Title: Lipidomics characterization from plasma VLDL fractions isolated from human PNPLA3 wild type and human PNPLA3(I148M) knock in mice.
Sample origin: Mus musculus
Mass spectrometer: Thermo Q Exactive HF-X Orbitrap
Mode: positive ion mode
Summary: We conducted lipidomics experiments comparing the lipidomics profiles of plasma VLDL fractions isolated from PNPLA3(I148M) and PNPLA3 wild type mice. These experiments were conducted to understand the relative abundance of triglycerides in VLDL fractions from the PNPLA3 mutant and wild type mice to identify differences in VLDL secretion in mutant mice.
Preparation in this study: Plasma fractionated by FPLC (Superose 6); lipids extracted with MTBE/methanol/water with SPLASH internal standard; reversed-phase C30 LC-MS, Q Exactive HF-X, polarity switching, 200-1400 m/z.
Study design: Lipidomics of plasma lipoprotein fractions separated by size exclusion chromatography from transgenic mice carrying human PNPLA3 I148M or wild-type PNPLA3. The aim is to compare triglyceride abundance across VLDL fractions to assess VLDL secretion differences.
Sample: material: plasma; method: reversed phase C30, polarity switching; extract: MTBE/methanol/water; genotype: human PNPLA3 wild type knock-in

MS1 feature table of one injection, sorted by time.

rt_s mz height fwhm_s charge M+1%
1091 668.6183 1.2e5 6 - -
1091 430.3644 1.2e5 11 - -
1091 261.2425 1.1e5 15 - -
1091 550.5391 1.1e5 5 - -
1092 295.2243 1.3e5 21 - -
1092 274.2015 1.3e5 9 - -
1092 341.1117 1.1e5 11 - -
1094 257.1723 1.7e5 373 - -
1095 337.1605 1.2e5 18 - -
1095 496.3850 1.1e5 13 - -
1095 249.1463 1.0e5 8 - -
1096 210.0986 1.3e5 41 - -
1096 406.2930 1.2e5 15 - -
1096 279.1931 1.1e5 6 - -
1097 536.5231 1.6e5 40 - -
1097 222.1349 1.5e5 77 - -
1097 278.1602 1.5e5 25 - -
1097 689.6432 1.4e5 15 - -
1097 335.2191 1.2e5 12 - -
1097 281.2337 1.2e5 23 - -
1097 409.3718 1.1e5 8 - -
1098 732.8321 1.5e5 4 - -
1098 323.1827 1.4e5 16 - -
1098 228.1457 1.3e5 21 - -
1098 815.7007 2.5e5 12 1 51
1098 360.3239 1.4e5 20 - -
1099 337.1380 1.1e5 12 - -
1099 261.1962 1.1e5 18 - -
1101 569.9060 4.9e5 5 - -
1101 302.2338 1.4e5 34 - -
1101 759.6734 1.3e5 11 - -
1102 659.5142 1.3e5 12 - -
1102 238.1660 1.1e5 10 - -
1103 231.1202 2.4e5 284 - -
1103 432.2807 2.0e5 294 - -
1103 293.2088 1.6e5 84 - -
1103 413.3239 1.4e5 13 - -
1103 264.1811 1.4e5 53 - -
1103 251.2231 1.2e5 12 - -
1103 271.1766 1.2e5 11 - -
1103 337.1607 1.1e5 5 - -
1103 243.0195 1.1e5 11 - -
1103 327.2019 1.1e5 9 - -
1104 425.2874 2.3e5 287 - -
1104 252.1811 1.8e5 389 - -
1104 212.1759 1.7e5 21 - -
1104 265.0036 1.5e5 33 - -
1104 269.2108 1.4e5 7 - -
1104 343.2458 1.3e5 44 - -
1104 240.1900 1.3e5 51 - -
1105 213.1097 3.6e5 333 - -
1105 606.6022 1.6e5 46 - -
1105 297.1672 1.5e5 49 - -
1105 320.2560 1.2e5 9 - -
1105 222.1714 1.0e5 10 - -
1105 443.3345 3.0e5 316 - -
1105 392.2880 1.5e5 47 - -
1105 339.2141 1.4e5 51 - -
1105 476.3072 1.4e5 15 - -
1105 522.5082 1.2e5 21 - -
1106 1052.9482 2.2e5 7 1 71
1106 338.2174 1.5e5 6 - -
1106 251.1254 1.2e5 35 - -
1106 283.0701 1.2e5 9 - -
1107 1026.9306 3.5e5 6 1 75
1107 1011.9184 2.2e5 5 - -
1107 453.3983 1.7e5 333 - -
1107 785.6888 1.5e5 24 - -
1107 224.9557 1.4e5 40 - -
1107 1025.9333 1.4e5 4 - -
1107 240.1808 1.3e5 13 - -
1107 291.2539 1.3e5 42 - -
1108 716.5525 1.5e5 4 - -
1108 245.1362 1.4e5 29 - -
1108 432.2383 1.1e5 15 - -
1112 333.2398 1.2e5 7 - -
1112 343.1538 1.0e5 7 - -
1113 337.1605 1.2e5 13 - -
1113 353.2297 1.1e5 5 - -
1113 513.4197 1.4e5 15 - -
1113 366.1395 1.1e5 9 - -
1115 510.4031 1.4e5 22 - -
1115 327.2020 1.2e5 5 - -
1115 634.6333 1.1e5 9 - -
1116 372.2804 1.8e5 93 - -
1116 266.1476 1.5e5 27 - -
1116 341.1571 1.5e5 43 - -
1116 297.2035 1.4e5 48 - -
1116 241.0697 1.3e5 55 - -
1116 224.9564 1.2e5 7 - -
1116 364.3057 1.1e5 7 - -
1117 212.1758 1.5e5 8 - -
1118 385.2927 2.2e5 94 - -
1118 995.9120 1.7e5 4 - -
1118 297.1672 1.4e5 14 - -
1118 216.1596 1.2e5 7 - -
1118 210.0986 1.1e5 4 - -
1119 288.9220 1.5e5 98 - -
1119 1017.8944 1.4e5 5 - -
1119 341.2299 1.2e5 15 - -
